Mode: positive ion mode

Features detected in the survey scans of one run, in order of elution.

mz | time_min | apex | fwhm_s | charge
100.015 | 10.68 | 1.3e1 | 7 | -
112.521 | 10.69 | 1.7e1 | 9 | -
700.345 | 10.69 | 1.5e1 | 4 | -
335.263 | 10.71 | 4.1e1 | 9 | -
185.988 | 10.71 | 1.3e1 | 5 | -
145.954 | 10.72 | 1.1e1 | 5 | -
694.406 | 10.73 | 4.8e1 | 10 | -
111.985 | 10.73 | 1.2e1 | 5 | -
336.263 | 10.73 | 1.1e1 | 4 | -
115.969 | 10.74 | 2.5e1 | 18 | -
368.151 | 10.74 | 1.2e1 | 6 | -
130.010 | 10.74 | 9.3e0 | 8 | -
184.988 | 10.75 | 2.2e1 | 5 | -
102.094 | 10.76 | 1.9e1 | 2 | -
140.997 | 10.76 | 1.7e1 | 4 | -
113.016 | 10.76 | 1.4e1 | 6 | -
112.517 | 10.78 | 1.2e1 | 7 | -
111.523 | 10.79 | 2.8e1 | 18 | -
117.965 | 10.79 | 1.3e1 | 6 | -
145.959 | 10.79 | 1.3e1 | 4 | -
169.980 | 10.80 | 1.0e1 | 4 | -
126.973 | 10.80 | 8.6e0 | 5 | -
112.521 | 10.81 | 2.1e1 | 4 | -
128.955 | 10.82 | 3.0e1 | 11 | -
333.154 | 10.82 | 1.2e1 | 3 | -
143.961 | 10.83 | 2.7e1 | 3 | -
243.889 | 10.83 | 1.1e1 | 4 | -
130.970 | 10.84 | 2.7e1 | 10 | -
102.093 | 10.84 | 1.0e1 | 3 | -
110.020 | 10.86 | 3.7e1 | 94 | -
158.002 | 10.87 | 1.3e1 | 3 | -
113.016 | 10.87 | 1.4e1 | 6 | -
137.994 | 10.87 | 9.1e0 | 9 | -
165.984 | 10.90 | 1.0e1 | 3 | -
111.977 | 10.92 | 1.3e1 | 5 | -
128.953 | 10.93 | 2.6e1 | 4 | -
351.164 | 10.93 | 2.1e1 | 4 | -
154.996 | 10.93 | 1.9e1 | 5 | -
201.011 | 10.95 | 2.3e1 | 7 | -
114.970 | 10.96 | 1.1e1 | 5 | -
130.973 | 10.97 | 2.3e1 | 7 | -
115.968 | 10.98 | 2.7e1 | 21 | -
128.956 | 10.98 | 2.3e1 | 4 | -
101.073 | 10.98 | 1.3e1 | 12 | -
102.092 | 10.98 | 9.8e0 | 8 | -
139.989 | 10.99 | 3.4e1 | 4 | -
158.007 | 10.99 | 1.7e1 | 11 | -
140.999 | 10.99 | 1.4e1 | 5 | -
259.213 | 11.01 | 1.6e1 | 3 | -
469.242 | 11.02 | 3.8e1 | 6 | -
182.980 | 11.02 | 2.7e1 | 4 | -
488.256 | 11.02 | 1.6e1 | 4 | -
558.168 | 11.03 | 3.4e1 | 3 | -
335.262 | 11.03 | 1.5e1 | 3 | -
142.997 | 11.04 | 9.1e0 | 3 | -
506.267 | 11.04 | 3.1e1 | 6 | -
467.150 | 11.04 | 1.2e1 | 5 | -
102.098 | 11.04 | 1.1e1 | 4 | -
126.961 | 11.04 | 9.1e0 | 5 | -
559.185 | 11.05 | 2.9e1 | 5 | -
307.200 | 11.05 | 1.0e1 | 4 | -
128.953 | 11.06 | 2.7e1 | 9 | -
111.521 | 11.08 | 3.3e1 | 18 | -
351.151 | 11.08 | 1.7e1 | 3 | -
102.095 | 11.08 | 1.4e1 | 12 | -
101.069 | 11.08 | 8.6e0 | 5 | -
337.281 | 11.09 | 3.3e1 | 4 | -
201.007 | 11.09 | 1.5e1 | 8 | -
600.178 | 11.09 | 9.1e0 | 7 | -
559.169 | 11.10 | 3.0e1 | 4 | -
259.209 | 11.10 | 1.5e1 | 4 | -
983.595 | 11.10 | 9.1e0 | 5 | -
186.967 | 11.11 | 3.4e1 | 2 | -
452.244 | 11.12 | 3.2e1 | 5 | -
140.998 | 11.12 | 1.6e1 | 4 | -
331.140 | 11.12 | 1.3e1 | 4 | -
337.177 | 11.12 | 1.1e1 | 2 | -
291.207 | 11.12 | 9.1e0 | 5 | -
184.987 | 11.13 | 2.6e1 | 6 | -
527.254 | 11.14 | 3.3e1 | 5 | -
542.313 | 11.14 | 1.5e1 | 3 | -
182.986 | 11.15 | 2.4e1 | 6 | -
412.218 | 11.15 | 1.7e1 | 7 | -
1024.607 | 11.15 | 1.2e1 | 4 | -
117.962 | 11.15 | 1.1e1 | 5 | -
142.967 | 11.15 | 1.0e1 | 4 | -
111.523 | 11.15 | 2.8e1 | 2 | -
281.083 | 11.15 | 1.2e1 | 4 | -
186.964 | 11.16 | 2.4e1 | 3 | -
112.964 | 11.16 | 1.5e1 | 4 | -
619.252 | 11.17 | 1.7e1 | 5 | -
128.957 | 11.18 | 2.6e1 | 6 | -
139.992 | 11.19 | 2.7e1 | 13 | -
488.260 | 11.19 | 2.5e1 | 6 | -
144.988 | 11.19 | 9.1e0 | 5 | -
480.306 | 11.20 | 2.0e1 | 5 | -
632.204 | 11.20 | 2.8e1 | 12 | -
140.995 | 11.20 | 1.7e1 | 6 | -
580.296 | 11.21 | 4.5e1 | 3 | -
130.967 | 11.21 | 1.8e1 | 4 | -
